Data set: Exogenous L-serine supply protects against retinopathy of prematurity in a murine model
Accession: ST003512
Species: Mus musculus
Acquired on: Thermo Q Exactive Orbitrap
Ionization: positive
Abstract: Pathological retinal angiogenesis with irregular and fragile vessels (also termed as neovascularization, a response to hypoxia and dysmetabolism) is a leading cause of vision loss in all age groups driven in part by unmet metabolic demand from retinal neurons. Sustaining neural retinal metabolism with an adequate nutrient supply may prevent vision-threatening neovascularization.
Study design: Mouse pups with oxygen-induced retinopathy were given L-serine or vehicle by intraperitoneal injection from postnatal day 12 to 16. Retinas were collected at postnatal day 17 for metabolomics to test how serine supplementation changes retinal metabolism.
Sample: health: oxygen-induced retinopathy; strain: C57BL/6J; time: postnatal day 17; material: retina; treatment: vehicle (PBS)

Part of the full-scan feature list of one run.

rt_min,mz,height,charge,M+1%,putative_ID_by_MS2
13.71,613.1576,2.6e6,1,20,
13.71,307.0820,2.4e6,2,21,
13.71,86.0968,1.3e6,1,5,
13.71,98.9844,8.8e5,-,-,
13.71,286.0859,5.7e5,1,8,
13.71,185.0698,4.4e5,-,-,
13.74,184.0268,1.2e6,1,5,
13.74,104.1071,5.0e5,1,8,
13.82,227.1129,3.1e6,1,8,Carnosine; C9H14N4O3 [M+H]+
13.85,206.0545,7.0e5,1,5,
13.89,223.0738,2.7e5,1,8,
13.93,184.1169,3.9e5,-,-,
14.09,399.1432,5.4e5,-,-,
15.11,122.0811,5.3e5,-,-,
15.35,229.0495,2.9e5,-,-,
15.64,367.1331,2.9e6,1,12,
15.67,322.0757,1.2e7,1,12,C11H16NO10+
15.67,344.0575,9.3e6,1,11,
15.67,360.0312,1.8e6,1,11,
15.67,304.0652,1.6e6,1,10,
15.67,665.1265,1.5e6,1,20,
15.67,194.0441,7.4e5,1,8,
15.67,276.0704,6.0e5,1,10,
15.67,212.0546,5.3e5,1,8,
15.67,286.0547,4.1e5,1,11,
15.67,258.0599,3.7e5,1,10,
15.67,262.0497,2.7e5,1,5,
16.41,239.0005,2.8e5,-,-,
16.43,229.0495,3.4e5,-,-,
16.64,197.9878,2.7e5,-,-,
16.74,257.9317,2.7e6,-,-,
16.78,262.8872,5.6e5,-,-,
16.87,132.0765,7.1e5,-,-,
17.10,242.6411,5.2e5,2,22,
17.97,104.0876,5.7e5,1,8,
18.01,104.0884,6.0e5,1,8,
18.03,104.1264,9.6e5,1,4,
18.12,104.1070,9.3e7,1,0,
18.12,105.1103,5.4e6,1,2,
18.21,104.1264,9.8e5,-,-,
18.21,105.1040,2.8e5,-,-,
18.23,104.0876,9.4e5,-,-,
18.27,137.0705,1.2e6,1,6,
18.27,104.1262,8.7e5,-,-,
18.36,104.1266,4.1e5,-,-,
18.36,104.1269,3.8e5,-,-,
18.38,104.0877,6.9e5,-,-,
18.44,104.1260,4.7e5,-,-,
18.49,104.0875,3.8e5,1,4,
18.55,97.9916,4.3e5,-,-,
18.60,104.0879,3.2e5,-,-,
19.51,203.1495,6.8e5,-,-,
19.60,86.0968,5.5e6,1,6,
20.06,239.0005,3.6e5,-,-,
20.06,139.0175,2.7e5,-,-,
20.46,133.0969,9.3e5,1,4,
20.46,116.0706,8.4e5,1,4,
20.98,229.0495,5.6e5,-,-,
21.28,128.9533,7.5e5,1,1,
21.70,176.8746,1.9e6,1,1,
21.73,94.9299,2.0e6,-,-,
21.73,96.9280,2.9e5,-,-,
21.85,282.8384,3.8e5,-,-,
21.87,160.9007,6.5e6,1,1,
21.87,266.8645,1.2e6,1,2,
21.87,306.8568,6.9e5,1,3,
21.87,200.8930,6.3e5,-,-,
21.90,144.9269,1.5e7,1,1,
21.90,78.9561,2.2e6,-,-,
21.90,250.8906,1.9e6,1,2,
21.90,184.9192,1.3e6,1,1,
21.90,234.9168,1.2e6,1,2,
21.90,290.8829,1.1e6,1,2,
21.90,274.9090,5.7e5,1,2,
21.90,356.8545,3.7e5,1,4,
21.90,372.8285,2.9e5,1,4,
21.93,128.9532,1.6e7,1,1,
21.93,168.9453,1.0e6,-,-,
21.97,322.8308,2.7e5,-,-,
22.37,147.1123,1.2e6,1,6,
22.37,130.0860,8.0e5,1,5,
22.40,84.0812,6.1e5,1,5,
22.60,175.1183,1.0e7,1,7,
22.65,185.1265,5.7e6,1,0,
23.18,189.1591,4.5e5,1,8,
23.32,161.1280,7.1e5,1,6,
23.36,246.1804,1.9e6,1,11,
